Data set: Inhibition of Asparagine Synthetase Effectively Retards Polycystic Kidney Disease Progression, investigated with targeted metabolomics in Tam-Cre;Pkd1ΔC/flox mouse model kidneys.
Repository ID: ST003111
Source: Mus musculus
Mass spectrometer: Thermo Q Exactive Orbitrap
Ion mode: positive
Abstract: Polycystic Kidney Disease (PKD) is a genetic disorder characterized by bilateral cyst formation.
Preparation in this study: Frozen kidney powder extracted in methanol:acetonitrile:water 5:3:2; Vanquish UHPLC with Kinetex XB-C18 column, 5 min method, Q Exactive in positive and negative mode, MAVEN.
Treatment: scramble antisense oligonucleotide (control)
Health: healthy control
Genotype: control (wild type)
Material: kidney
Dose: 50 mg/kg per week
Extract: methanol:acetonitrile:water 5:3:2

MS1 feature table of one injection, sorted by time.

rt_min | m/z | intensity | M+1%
0.63 | 155.079 | 1.4e5 | -
0.63 | 778.957 | 1.4e5 | -
0.63 | 742.880 | 1.4e5 | -
0.63 | 72.317 | 1.4e5 | -
0.63 | 762.983 | 1.3e5 | -
0.63 | 787.326 | 1.2e5 | -
0.63 | 651.352 | 1.2e5 | -
0.63 | 623.939 | 1.1e5 | -
0.63 | 209.078 | 1.1e5 | -
0.63 | 320.868 | 9.5e4 | -
0.63 | 195.063 | 9.0e4 | -
0.63 | 598.836 | 1.8e6 | 11
0.63 | 802.799 | 1.6e6 | 18
0.63 | 190.912 | 1.5e6 | -
0.63 | 274.873 | 1.1e6 | -
0.63 | 478.835 | 9.6e5 | -
0.63 | 750.785 | 9.0e5 | -
0.63 | 682.798 | 8.4e5 | -
0.63 | 122.071 | 8.1e5 | -
0.63 | 410.848 | 7.6e5 | -
0.63 | 546.823 | 7.4e5 | -
0.63 | 700.818 | 7.1e5 | 25
0.63 | 614.810 | 7.1e5 | -
0.63 | 441.188 | 7.0e5 | 25
0.63 | 818.773 | 7.0e5 | -
0.63 | 235.057 | 6.7e5 | -
0.63 | 828.806 | 5.8e5 | -
0.63 | 836.792 | 5.8e5 | 27
0.63 | 144.048 | 5.8e5 | -
0.63 | 124.923 | 5.2e5 | -
0.63 | 742.798 | 5.0e5 | -
0.63 | 342.861 | 4.8e5 | -
0.63 | 810.786 | 4.8e5 | 31
0.63 | 708.805 | 4.7e5 | -
0.63 | 213.075 | 4.3e5 | -
0.63 | 216.015 | 4.2e5 | -
0.63 | 784.779 | 3.9e5 | -
0.63 | 266.160 | 3.8e5 | -
0.63 | 776.792 | 3.8e5 | -
0.63 | 491.033 | 3.8e5 | -
